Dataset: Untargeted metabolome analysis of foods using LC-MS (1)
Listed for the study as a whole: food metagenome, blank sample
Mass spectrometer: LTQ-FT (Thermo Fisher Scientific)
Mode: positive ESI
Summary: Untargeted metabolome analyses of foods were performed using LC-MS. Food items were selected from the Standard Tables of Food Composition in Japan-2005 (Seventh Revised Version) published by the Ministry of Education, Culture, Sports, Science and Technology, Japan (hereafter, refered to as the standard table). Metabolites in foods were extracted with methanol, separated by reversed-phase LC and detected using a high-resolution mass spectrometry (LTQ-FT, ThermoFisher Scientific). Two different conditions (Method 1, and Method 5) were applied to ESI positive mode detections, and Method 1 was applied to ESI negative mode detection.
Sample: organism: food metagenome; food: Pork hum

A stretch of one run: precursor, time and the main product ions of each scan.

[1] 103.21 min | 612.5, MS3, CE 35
Strong	273.5; 323.3; 367.2; 381.5; 398.3; 408.2; 444.4; 476.6; 496.9; 499.4; 501.7; 520.6; 529.6; 537.6; 554.7; 555.4; 593.9; 594.6

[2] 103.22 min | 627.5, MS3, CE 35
Strong	221.8; 259.4; 277.1; 413.8; 609.6
Medium	531.0

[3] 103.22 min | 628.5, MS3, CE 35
Strong	216.4; 277.3; 295.6; 352.4; 492.2; 513.5; 554.6; 610.8
Medium	263.3; 280.4; 350.3; 361.5; 472.4; 598.5

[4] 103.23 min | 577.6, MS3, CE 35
Strong	325.3
Medium	170.9; 197.1; 267.3; 270.9; 477.3; 495.3; 511.4; 559.3; 561.5
Weak	271.6; 309.1

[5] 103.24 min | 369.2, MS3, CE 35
Strong	225.1; 263.4; 291.4; 313.5; 327.3; 341.6; 351.3
Medium	116.9; 271.8

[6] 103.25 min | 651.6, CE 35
Strong	369.5; 577.6; 595.2
Medium	265.3; 309.3; 311.2
Weak	247.3; 291.6; 293.3; 321.5; 325.4; 339.2; 350.9; 377.1; 521.8; 615.7; 632.9; 633.5

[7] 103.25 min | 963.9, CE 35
Strong	625.5
Medium	373.2; 642.6; 643.4; 889.8
Weak	391.2; 411.6; 429.2; 653.9; 666.1; 682.5; 711.6

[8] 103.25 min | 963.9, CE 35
Strong	625.5; 626.5; 891.0
Medium	373.3; 430.5; 447.1; 642.9; 643.9; 890.0
Weak	371.3; 374.5; 392.2; 429.2; 642.1; 647.1; 666.1; 667.0; 915.6

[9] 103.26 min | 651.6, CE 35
Strong	577.7; 578.7; 595.4; 596.5
Medium	312.2; 325.5; 326.4; 351.5; 352.3; 369.3; 370.2; 502.6; 618.4; 621.3
Weak	265.5; 309.9; 400.4; 597.7

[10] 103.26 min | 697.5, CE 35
Strong	489.3; 529.5; 530.5; 612.7; 630.5
Medium	490.5; 507.3; 511.5; 512.8; 538.5; 548.0; 548.9; 572.5; 611.7; 629.6; 647.4; 648.7; 680.3

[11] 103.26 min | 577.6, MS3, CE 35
Strong	325.4
Medium	295.5; 367.4; 469.5; 561.6
Weak	195.1; 247.6; 309.4; 323.3; 385.2; 405.5; 413.1

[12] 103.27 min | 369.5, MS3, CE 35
Strong	117.1; 130.8; 291.5; 295.4; 351.3
Medium	129.1; 225.3; 259.1; 309.2; 311.2; 327.1; 350.4
Weak	227.1

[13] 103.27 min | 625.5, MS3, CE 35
Strong	373.3
Medium	390.5; 391.2; 414.1
Weak	388.4; 389.3

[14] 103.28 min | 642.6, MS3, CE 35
Strong	412.7

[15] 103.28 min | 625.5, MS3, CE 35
Strong	373.3; 390.9
Medium	371.2
Weak	388.9; 414.3

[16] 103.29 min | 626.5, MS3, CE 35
Strong	373.2; 374.3; 391.2
Medium	390.5; 392.0; 414.1
Weak	371.3; 389.2; 609.7

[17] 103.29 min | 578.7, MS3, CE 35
Strong	325.3; 326.4; 550.7; 562.6
Medium	214.3; 248.2; 253.5; 290.2; 309.5; 312.3; 343.4; 396.5; 466.2; 560.8
Weak	169.1; 237.3; 283.2; 358.5

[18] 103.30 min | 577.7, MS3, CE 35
Strong	309.3; 325.3; 561.5
Medium	169.3; 266.9; 323.5; 326.4; 351.6; 438.3; 562.5
Weak	167.2; 171.1; 225.5; 245.1; 293.1; 332.1; 365.7; 465.7

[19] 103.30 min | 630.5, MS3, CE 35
Strong	368.9; 492.8; 532.5; 556.5; 612.7
Medium	194.1; 261.2; 272.6; 295.2; 354.1; 440.4; 512.9; 514.7; 529.0; 530.5
Weak	381.0; 513.5; 612.0

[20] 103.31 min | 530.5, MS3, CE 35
Strong	239.2; 266.8; 323.1; 384.6
Medium	208.0

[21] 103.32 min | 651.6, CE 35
Strong	369.3; 577.6; 595.3
Medium	254.7; 265.4; 313.3; 350.9; 351.5
Weak	293.3; 295.1; 505.5; 593.1

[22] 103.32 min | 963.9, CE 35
Strong	625.5
Medium	373.3; 429.4; 643.0; 890.0
Weak	666.1

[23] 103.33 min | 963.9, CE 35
Strong	625.6; 626.5
Medium	373.2; 429.3; 643.0; 644.0; 889.9; 890.8
Weak	374.3; 430.4; 665.4; 666.4

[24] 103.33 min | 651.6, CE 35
Strong	369.2; 370.3; 577.7; 578.7; 595.6
Medium	311.3; 351.3; 537.6; 596.6; 614.3
Weak	312.2; 314.3; 325.5; 339.6; 352.2; 384.4; 535.0; 618.0

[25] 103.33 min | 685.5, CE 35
Strong	317.3; 333.4; 335.3; 373.4; 389.3; 391.3; 545.5; 559.5; 571.6; 585.5; 599.5; 667.6
Medium	546.4; 572.5; 586.4; 597.4; 600.8; 666.7

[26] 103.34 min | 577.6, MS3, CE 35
Strong	325.3; 343.3; 561.6
Medium	206.3; 265.0; 307.4; 309.6; 365.2; 409.6; 423.6; 465.8; 493.8
Weak	241.2; 263.2; 336.3; 437.3; 455.3; 568.4

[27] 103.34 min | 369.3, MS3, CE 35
Strong	253.2; 341.1; 351.6
Medium	116.9

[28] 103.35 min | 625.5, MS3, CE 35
Strong	373.2; 391.0
Medium	371.6
Weak	373.8; 414.2; 460.3

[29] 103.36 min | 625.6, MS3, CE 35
Strong	373.3
Medium	200.4; 355.6; 391.2
Weak	372.6

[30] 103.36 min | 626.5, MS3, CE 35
Strong	373.2; 374.4; 391.2
Medium	414.0
Weak	371.4; 392.1; 626.7

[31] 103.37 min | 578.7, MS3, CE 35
Strong	325.4; 326.4; 342.5; 343.2; 343.8; 467.1; 550.2; 568.6
Medium	210.4; 247.3; 280.3; 304.5; 310.4; 314.0; 323.2

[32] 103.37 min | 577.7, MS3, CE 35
Strong	284.5; 325.4
Medium	309.3; 313.9; 323.4; 354.2; 535.6; 559.7; 561.5

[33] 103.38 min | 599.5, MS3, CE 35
Strong	177.4; 247.3; 319.4; 346.7; 375.4; 431.3; 499.5

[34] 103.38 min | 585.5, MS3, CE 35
Strong	373.3; 567.2
Medium	317.3

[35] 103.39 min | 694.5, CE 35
Strong	505.3; 545.5; 609.5; 627.4; 645.4
Medium	351.4; 353.3; 663.4; 676.5
Weak	273.7; 291.2; 349.3; 451.4; 459.2; 503.4; 523.3; 557.8; 559.3

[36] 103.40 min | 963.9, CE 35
Strong	625.5; 626.6
Medium	373.4; 429.4; 642.6; 643.4; 644.2; 666.1; 889.9; 890.9
Weak	390.8; 430.5; 667.1

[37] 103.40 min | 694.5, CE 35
Strong	529.6; 546.4; 547.4; 611.6; 628.5; 629.6; 646.7; 647.5
Medium	353.5; 354.7; 477.3; 489.5; 505.6; 506.5; 507.5; 511.2; 610.8; 678.5

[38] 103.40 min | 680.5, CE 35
Strong	341.3; 351.4; 399.6; 423.3; 507.5; 609.7; 612.2; 627.5; 645.2; 661.8; 662.7
Medium	367.5; 549.8; 582.6; 594.4; 606.4; 613.4; 621.4

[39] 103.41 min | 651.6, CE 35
Strong	369.3; 370.5; 577.5; 578.7; 595.2; 596.2
Medium	265.3; 293.1; 351.8; 596.8
Weak	197.1; 311.3; 350.8; 494.5; 585.5; 616.6; 634.1; 634.7

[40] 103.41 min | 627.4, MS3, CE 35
Strong	241.3; 277.2; 279.2; 295.1; 351.2; 353.3; 367.2; 437.2; 455.6; 489.6; 497.7; 499.4; 535.4; 555.4; 557.9; 573.5; 609.7
Medium	275.1

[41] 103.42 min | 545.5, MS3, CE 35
Strong	179.1; 277.3; 295.3; 527.4
Medium	171.1; 184.8; 195.0; 269.2; 275.3; 351.1; 357.4; 375.4; 425.3; 453.3; 491.2; 501.5
Weak	227.1; 241.1

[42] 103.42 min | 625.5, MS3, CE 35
Strong	373.3; 390.9
Medium	230.2; 391.6; 407.0; 414.0

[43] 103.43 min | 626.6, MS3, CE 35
Strong	373.4; 374.4; 390.7; 392.2
Medium	333.2; 355.2; 371.5; 391.5; 412.0; 414.4; 415.5
Weak	260.1

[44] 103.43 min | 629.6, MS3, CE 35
Strong	277.4; 387.7; 439.6; 499.8; 611.5
Medium	213.2; 227.1; 274.4; 333.4; 351.3; 353.2; 475.3; 502.3; 517.4; 519.7; 543.6; 553.5; 573.8

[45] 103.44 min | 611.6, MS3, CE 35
Strong	269.4; 277.4; 295.2; 411.6; 497.3; 499.7; 519.6; 593.6
Medium	221.2

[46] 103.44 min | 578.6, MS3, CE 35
Strong	200.2; 266.2; 314.3; 325.3; 385.4; 495.0
Medium	296.0

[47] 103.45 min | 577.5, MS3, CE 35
Strong	193.1; 215.1; 245.4; 283.3; 325.4; 553.3
Medium	525.3

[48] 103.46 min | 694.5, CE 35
Strong	505.4; 545.4; 627.5; 645.4
Medium	609.6; 663.3
Weak	275.3; 277.1; 349.3; 351.4; 353.5; 523.3; 527.6; 557.4; 676.3

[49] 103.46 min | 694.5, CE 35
Strong	546.4; 547.5; 611.6; 628.8; 629.6; 647.6
Medium	337.4; 351.3; 352.2; 353.4; 505.4; 506.5; 507.4; 529.6; 545.5; 628.0; 646.7; 664.4

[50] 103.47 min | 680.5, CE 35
Strong	367.4; 368.5; 407.3; 412.3; 423.4; 425.3; 545.5; 567.7; 595.5; 605.5; 613.0; 613.7; 624.6; 627.0; 627.6; 645.7; 662.5; 663.6

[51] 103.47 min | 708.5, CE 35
Strong	505.3; 545.5; 627.5; 645.6
Medium	351.3; 363.7; 403.5; 513.2; 517.6; 531.7; 559.7; 609.6; 654.2; 659.4; 662.3; 663.5; 689.8; 690.6

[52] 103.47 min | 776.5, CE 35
Strong	545.5; 627.4; 645.7; 758.3; 759.1
Medium	351.3; 407.6; 429.5; 501.4; 505.2; 529.8; 613.8; 629.3; 674.6; 685.8; 738.6
Weak	611.6; 733.7

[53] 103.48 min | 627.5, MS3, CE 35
Strong	277.2; 295.1; 351.1; 553.8; 609.5
Medium	193.3; 241.1; 257.3; 273.4; 313.1; 355.6; 379.3; 389.1; 493.8; 513.4; 535.3; 543.5; 555.6

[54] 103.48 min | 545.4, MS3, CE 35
Strong	277.3; 295.3; 527.5
Medium	179.1; 213.3; 241.4; 351.3; 471.5
Weak	163.3; 199.3; 217.0; 251.1; 259.1; 269.3; 315.3; 339.5; 429.2; 509.2

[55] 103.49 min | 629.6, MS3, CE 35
Strong	277.3; 353.0; 425.1; 515.5; 611.6
Medium	240.3; 243.5; 259.0; 261.4; 275.5; 295.6; 313.2; 439.0; 457.4; 465.4; 531.6; 537.4; 593.9

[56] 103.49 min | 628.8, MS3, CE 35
Strong	259.3; 277.3; 296.2; 334.4; 355.4; 384.3; 429.3; 441.5; 477.7; 499.6; 502.7; 519.4; 557.8; 571.4; 610.6; 611.4
Medium	524.5; 554.5

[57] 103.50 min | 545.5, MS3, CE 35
Strong	277.2; 295.1; 333.5
Medium	226.1; 239.9; 251.4; 417.5; 463.6; 527.6

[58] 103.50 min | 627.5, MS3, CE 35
Strong	277.2; 571.3; 609.6
Medium	241.2; 257.5; 259.4; 295.1; 315.1; 351.3; 353.3; 455.4; 475.6; 511.4; 517.4; 535.6; 553.5
Weak	487.5; 499.6

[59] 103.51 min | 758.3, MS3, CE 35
Strong	402.0; 740.6

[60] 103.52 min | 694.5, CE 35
Strong	505.4; 545.5; 627.5; 645.4
Medium	351.3; 353.2; 609.6; 663.4
Weak	279.4; 335.3; 349.2; 487.6; 489.4; 523.1; 527.4; 531.4
